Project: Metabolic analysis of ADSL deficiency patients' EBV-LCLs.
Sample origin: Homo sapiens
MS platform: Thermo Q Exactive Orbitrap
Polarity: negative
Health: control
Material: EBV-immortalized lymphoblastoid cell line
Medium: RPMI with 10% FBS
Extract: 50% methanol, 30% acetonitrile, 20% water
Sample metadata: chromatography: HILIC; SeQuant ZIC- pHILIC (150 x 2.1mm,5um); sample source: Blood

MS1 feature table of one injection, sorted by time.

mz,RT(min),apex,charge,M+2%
199.134,10.97,8.9e4,-,-
329.124,10.97,8.3e4,-,-
383.973,10.97,7.7e4,-,-
239.093,10.97,7.6e4,-,-
84.991,10.97,6.5e4,-,-
175.061,11.00,4.8e5,1,-
194.005,11.00,3.7e5,-,-
78.959,11.00,2.1e5,-,-
331.014,11.00,1.5e5,-,-
132.020,11.00,1.1e5,-,-
176.817,11.00,9.6e4,-,-
483.079,11.00,9.6e4,-,-
461.097,11.00,9.6e4,-,-
94.971,11.00,6.5e4,-,-
74.994,11.00,6.2e4,-,-
103.999,11.02,7.3e5,-,-
132.024,11.02,6.9e5,-,-
132.014,11.02,4.8e5,-,-
309.032,11.02,2.8e5,-,-
442.070,11.02,2.1e5,-,-
132.038,11.02,1.8e5,-,-
163.061,11.02,1.5e5,-,-
203.056,11.02,1.2e5,-,-
464.051,11.02,9.4e4,-,-
173.082,11.02,8.7e4,-,-
187.098,11.02,8.3e4,-,-
187.025,11.02,7.5e4,-,-
126.020,11.02,6.2e4,-,-
133.027,11.04,4.5e5,-,-
265.068,11.04,2.3e5,-,-
216.013,11.04,1.8e5,-,-
95.962,11.04,1.4e5,-,-
135.082,11.04,1.3e5,-,-
625.136,11.04,1.1e5,-,-
470.116,11.04,1.1e5,-,-
343.118,11.04,9.2e4,-,-
172.010,11.04,8.6e4,-,-
251.989,11.04,6.4e4,-,-
125.900,11.06,3.2e5,-,-
187.988,11.06,2.2e5,-,-
160.061,11.06,2.1e5,-,-
180.989,11.06,1.3e5,-,-
219.186,11.06,1.2e5,-,-
183.077,11.06,8.5e4,-,-
205.960,11.06,7.7e4,-,-
219.207,11.06,7.0e4,-,-
279.233,11.06,6.9e4,-,-
297.244,11.06,6.6e4,-,-
131.083,11.08,1.9e5,-,-
489.143,11.08,1.3e5,-,-
492.098,11.08,1.1e5,-,-
766.109,11.08,1.0e5,-,-
96.960,11.08,9.5e4,-,-
164.083,11.08,9.0e4,-,-
149.024,11.08,6.0e4,-,-
132.026,11.10,5.9e5,-,-
337.079,11.10,5.5e5,1,-
382.551,11.10,3.4e5,-,-
213.017,11.10,1.7e5,-,-
322.037,11.10,1.7e5,-,-
132.050,11.10,1.6e5,-,-
359.061,11.10,1.5e5,-,-
653.183,11.10,1.1e5,-,-
175.038,11.10,7.2e4,-,-
631.201,11.10,7.1e4,-,-
241.217,11.10,6.9e4,-,-
226.049,11.12,4.9e5,-,-
200.069,11.12,3.2e5,-,-
118.952,11.12,2.8e5,-,-
138.980,11.12,2.5e5,-,-
242.080,11.12,1.4e5,-,-
173.009,11.12,1.4e5,-,-
243.099,11.12,1.2e5,-,-
132.072,11.12,1.2e5,-,-
337.094,11.12,9.9e4,-,-
116.007,11.12,7.7e4,-,-
542.127,11.12,6.9e4,-,-
155.035,11.12,6.8e4,-,-
95.962,11.14,5.4e5,-,-
87.009,11.14,3.2e5,-,-
365.125,11.14,2.5e5,-,-
520.145,11.14,1.8e5,-,-
548.192,11.14,1.8e5,-,-
328.042,11.14,1.5e5,-,-
132.012,11.14,1.3e5,-,-
98.974,11.14,1.2e5,-,-
167.035,11.14,1.0e5,-,-
349.121,11.14,9.7e4,-,-
229.060,11.14,9.3e4,-,-
203.834,11.14,9.0e4,-,-
245.056,11.14,9.0e4,-,-
280.036,11.16,8.0e5,1,-
427.126,11.16,6.1e5,1,-
180.952,11.16,4.0e5,-,-
449.108,11.16,3.3e5,-,-
125.900,11.16,3.2e5,-,-
266.041,11.16,2.8e5,-,-
136.962,11.16,2.0e5,-,-
155.983,11.16,1.0e5,-,-
166.027,11.16,1.0e5,-,-
252.169,11.16,6.0e4,-,-
103.999,11.18,6.9e5,-,-
96.978,11.18,3.3e5,-,-
174.947,11.18,2.3e5,-,-
244.070,11.18,1.1e5,-,-
471.090,11.18,1.1e5,-,-
133.087,11.18,9.3e4,-,-
218.035,11.18,8.7e4,-,-
111.045,11.18,7.2e4,-,-
152.072,11.18,7.1e4,-,-
260.036,11.18,6.1e4,-,-
225.065,11.20,4.4e5,-,-
131.035,11.20,2.6e5,-,-
96.960,11.20,1.2e5,-,-
131.071,11.20,9.1e4,-,-
244.033,11.20,8.4e4,-,-
343.091,11.20,8.4e4,-,-
152.927,11.20,8.3e4,-,-
103.015,11.20,7.5e4,-,-
244.020,11.20,6.7e4,-,-
306.034,11.23,9.4e4,-,-
205.072,11.23,8.6e4,-,-
124.002,11.23,6.2e4,-,-
104.035,11.25,6.7e5,-,-
135.030,11.25,1.7e5,-,-
96.985,11.25,1.3e5,-,-
304.061,11.25,1.2e5,-,-
170.082,11.25,1.1e5,-,-
219.186,11.25,9.6e4,-,-
207.087,11.25,7.1e4,-,-
372.006,11.25,6.8e4,-,-
98.025,11.27,6.0e5,-,-
131.046,11.27,4.7e5,-,-
118.051,11.27,2.8e5,-,-
154.062,11.27,2.6e5,-,-
86.025,11.27,1.7e5,-,-
94.993,11.27,1.0e5,-,-
350.024,11.27,9.3e4,-,-
184.038,11.27,8.5e4,-,-
120.046,11.27,6.7e4,-,-
262.145,11.27,6.4e4,-,-
122.025,11.29,6.3e5,-,-
112.041,11.31,4.9e5,-,-
190.018,11.31,2.2e5,-,-
156.067,11.31,1.4e5,-,-
319.027,11.31,6.2e4,-,-
334.126,11.33,5.1e5,1,-
236.078,11.33,3.5e5,-,-
94.030,11.33,1.2e5,-,-
147.066,11.33,6.2e4,-,-
319.126,11.35,4.7e5,1,-
404.105,11.35,3.3e5,-,-
175.025,11.35,1.2e5,-,-
363.091,11.35,1.0e5,-,-
343.064,11.35,8.4e4,-,-
393.988,11.35,6.2e4,-,-
187.997,11.35,6.1e4,-,-
90.971,11.37,8.3e5,-,-
164.035,11.37,2.3e5,-,-
219.186,11.37,9.8e4,-,-
221.150,11.37,7.9e4,-,-
90.028,11.37,7.1e4,-,-
158.944,11.37,6.0e4,-,-
149.045,11.39,6.0e4,-,-
144.975,11.41,6.3e5,-,-
76.970,11.41,4.3e5,-,-
235.954,11.41,2.1e5,-,-
119.035,11.41,8.8e4,-,-
261.073,11.41,6.3e4,-,-
155.947,11.41,6.0e4,-,-
95.980,11.44,6.4e5,-,-
96.977,11.44,4.3e5,-,-
229.083,11.44,1.6e5,-,-
262.908,11.44,7.5e4,-,-
83.036,11.44,7.2e4,-,-
73.030,11.46,6.5e5,-,-
142.917,11.46,1.4e5,-,-
254.882,11.46,1.3e5,-,-
146.966,11.46,1.0e5,-,-
140.035,11.46,9.9e4,-,-
313.931,11.46,9.2e4,-,-
115.059,11.46,8.9e4,-,-
233.924,11.46,8.8e4,-,-
187.098,11.46,7.5e4,-,-
126.056,11.46,7.1e4,-,-
192.988,11.46,7.0e4,-,-
154.947,11.48,6.3e5,-,-
173.957,11.48,4.9e5,1,-
232.925,11.48,4.6e5,-,-
174.955,11.48,3.3e5,-,-
253.050,11.48,1.5e5,-,-
140.919,11.48,1.3e5,-,-
252.884,11.48,1.2e5,-,-
94.984,11.48,7.8e4,-,-
296.087,11.48,7.7e4,-,-
328.880,11.48,6.1e4,-,-
162.960,11.50,4.3e5,-,-
228.932,11.50,3.5e5,-,-
294.904,11.50,1.2e5,-,-
334.897,11.50,1.1e5,-,-
240.144,11.50,1.1e5,-,-
176.817,11.50,9.6e4,-,-
219.187,11.50,9.5e4,-,-
140.978,11.50,8.9e4,-,-
194.082,11.50,8.7e4,-,-
137.036,11.50,7.8e4,-,-
222.765,11.50,7.2e4,-,-
92.026,11.50,6.4e4,-,-
109.030,11.50,6.3e4,-,-
128.072,11.50,6.3e4,-,-
283.078,11.50,6.0e4,-,-
188.939,11.52,1.8e5,-,-
206.950,11.52,1.0e5,-,-
93.019,11.52,8.2e4,-,-
428.027,11.52,7.0e4,-,-
312.915,11.52,6.0e4,-,-
193.035,11.54,5.4e5,1,-
487.101,11.54,4.9e5,1,-
117.006,11.54,6.4e4,-,-
103.004,11.56,3.8e5,-,-
558.065,11.56,2.8e5,1,-
345.011,11.56,1.7e5,-,-
171.041,11.56,1.1e5,-,-
366.993,11.56,6.4e4,-,-
206.047,11.56,6.3e4,-,-
103.040,11.58,3.1e5,-,-
259.023,11.58,1.4e5,-,-
258.039,11.58,1.0e5,-,-
74.994,11.58,8.3e4,-,-
185.045,11.58,7.3e4,-,-
401.016,11.58,7.1e4,-,-
108.022,11.58,6.2e4,-,-
219.088,11.58,6.1e4,-,-
264.161,11.58,6.1e4,-,-
429.059,11.60,5.2e5,1,-
239.023,11.60,1.7e5,-,-
179.081,11.60,1.2e5,-,-
284.099,11.60,1.0e5,-,-
269.088,11.60,9.8e4,-,-
307.003,11.60,9.4e4,-,-
196.098,11.60,8.7e4,-,-
285.021,11.60,8.6e4,-,-
242.052,11.62,7.1e5,1,-
134.047,11.62,5.6e5,-,-
87.009,11.62,3.3e5,-,-
225.062,11.62,3.2e5,-,-
349.162,11.62,3.1e5,-,-
239.017,11.62,2.6e5,-,-
222.062,11.62,2.4e5,-,-
278.981,11.62,1.7e5,-,-
260.089,11.62,1.6e5,-,-
325.126,11.62,1.5e5,-,-
141.019,11.62,1.2e5,-,-
243.088,11.62,8.9e4,-,-
221.067,11.62,7.4e4,-,-
257.034,11.62,7.2e4,-,-
317.001,11.62,6.3e4,-,-
423.031,11.62,6.3e4,-,-
214.071,11.62,6.1e4,-,-
300.049,11.64,5.1e5,-,-
260.980,11.64,4.7e5,1,-
417.189,11.64,4.6e5,1,-
258.982,11.64,4.6e5,-,-
76.970,11.64,3.0e5,-,-
188.093,11.64,1.8e5,-,-
203.067,11.64,1.8e5,-,-
221.012,11.64,1.7e5,-,-
125.024,11.64,1.7e5,-,-
177.040,11.64,1.6e5,-,-
193.072,11.64,1.6e5,-,-
159.030,11.64,1.3e5,-,-
94.993,11.64,1.1e5,-,-
239.035,11.64,1.0e5,-,-
137.024,11.64,7.7e4,-,-
190.072,11.64,6.4e4,-,-
164.072,11.64,6.4e4,-,-
201.038,11.67,5.7e5,-,-
99.009,11.67,3.4e5,-,-
241.031,11.67,1.9e5,-,-
219.049,11.67,1.7e5,-,-
242.104,11.67,9.5e4,-,-
166.996,11.67,9.0e4,-,-
207.103,11.67,9.0e4,-,-
217.072,11.67,8.6e4,-,-
126.056,11.67,7.6e4,-,-
277.033,11.67,6.6e4,-,-
392.566,11.69,7.4e5,-,-
650.040,11.69,5.6e5,1,-
263.039,11.69,3.1e5,-,-
246.968,11.69,2.3e5,-,-
191.056,11.69,2.0e5,-,-
393.068,11.69,1.6e5,-,-
235.014,11.69,1.6e5,-,-
199.007,11.69,1.5e5,-,-
245.028,11.69,1.4e5,-,-
172.142,11.69,1.1e5,-,-
219.186,11.69,9.6e4,-,-
244.119,11.69,9.0e4,-,-
179.045,11.69,8.3e4,-,-
239.077,11.69,8.2e4,-,-
661.030,11.69,7.4e4,-,-
231.087,11.69,6.8e4,-,-
303.036,11.71,6.6e5,2,-
98.025,11.71,5.9e5,-,-
136.991,11.71,5.3e5,-,-
73.030,11.71,4.4e5,-,-
78.959,11.71,2.7e5,-,-
639.049,11.71,2.6e5,-,-
191.020,11.71,2.4e5,-,-
672.021,11.71,1.8e5,-,-
628.559,11.71,1.6e5,-,-
494.048,11.71,1.2e5,-,-
650.541,11.71,1.1e5,2,-
636.040,11.71,1.0e5,-,-
625.048,11.71,9.9e4,-,-
644.024,11.71,9.7e4,-,-
639.549,11.71,9.7e4,-,-
149.061,11.71,7.8e4,-,-
155.108,11.71,7.6e4,-,-
100.004,11.71,7.6e4,-,-
151.522,11.71,7.3e4,-,-
321.507,11.71,6.5e4,-,-
161.009,11.71,6.3e4,-,-
87.009,11.73,3.0e5,-,-
232.011,11.73,2.2e5,-,-
192.018,11.73,1.3e5,-,-
88.004,11.73,8.3e4,-,-
712.040,11.73,8.2e4,-,-
208.935,11.73,8.2e4,-,-
245.103,11.73,7.8e4,-,-
108.022,11.73,6.3e4,-,-
125.900,11.75,3.2e5,-,-
160.025,11.75,1.1e5,-,-
411.090,11.75,8.7e4,-,-
140.986,11.75,8.1e4,-,-
185.118,11.75,7.6e4,-,-
209.067,11.75,7.4e4,-,-
139.040,11.75,6.4e4,-,-
95.980,11.77,5.6e5,-,-
73.030,11.77,5.0e5,-,-
199.969,11.77,1.4e5,-,-
273.039,11.77,1.4e5,-,-
220.083,11.77,7.3e4,-,-
130.095,11.77,7.0e4,-,-
249.171,11.79,6.8e4,-,-
613.141,11.81,6.4e5,1,10
139.023,11.81,6.6e4,-,-
635.122,11.81,6.4e4,-,-
173.957,11.83,4.4e5,1,-
228.932,11.83,3.3e5,-,-
233.078,11.83,1.8e5,-,-
294.904,11.83,1.1e5,-,-
262.908,11.83,7.9e4,-,-
155.947,11.83,7.5e4,-,-
202.072,11.85,2.5e5,-,-
334.897,11.85,1.1e5,-,-
112.052,11.85,1.1e5,-,-
312.915,11.85,6.4e4,-,-
80.917,11.88,2.9e5,-,-
369.022,11.88,2.0e5,-,-
178.815,11.88,1.6e5,-,-
140.919,11.88,1.4e5,-,-
252.884,11.88,1.3e5,-,-
124.040,11.88,1.1e5,-,-
176.817,11.88,7.8e4,-,-
144.975,11.90,7.0e5,-,-
195.906,11.90,6.1e5,-,-
154.947,11.90,6.0e5,-,-
232.925,11.90,5.9e5,-,-
80.012,11.90,5.5e5,-,-
272.883,11.90,4.7e5,-,-
184.968,11.90,3.8e5,-,-
76.970,11.90,3.7e5,-,-
78.959,11.90,3.5e5,-,-
174.955,11.90,3.0e5,-,-
156.943,11.90,2.9e5,-,-
78.919,11.90,2.7e5,-,-
117.929,11.90,2.3e5,-,-
122.968,11.90,2.2e5,-,-
124.007,11.90,2.0e5,-,-
146.966,11.90,1.8e5,-,-
192.911,11.90,1.7e5,-,-
166.957,11.90,1.7e5,-,-
143.916,11.90,1.6e5,-,-
126.905,11.90,1.5e5,-,-
196.903,11.90,1.5e5,-,-
222.915,11.90,1.2e5,-,-
114.934,11.90,1.1e5,-,-
273.883,11.90,1.1e5,-,-
310.902,11.90,9.3e4,-,-
233.924,11.90,9.1e4,-,-
94.984,11.90,7.8e4,-,-
234.922,11.90,7.6e4,-,-
180.066,11.90,7.2e4,-,-
99.926,11.90,6.8e4,-,-
83.036,11.90,6.7e4,-,-
139.976,11.90,6.4e4,-,-
267.958,11.92,2.0e5,-,-
307.951,11.92,1.5e5,-,-
199.061,11.92,8.6e4,-,-
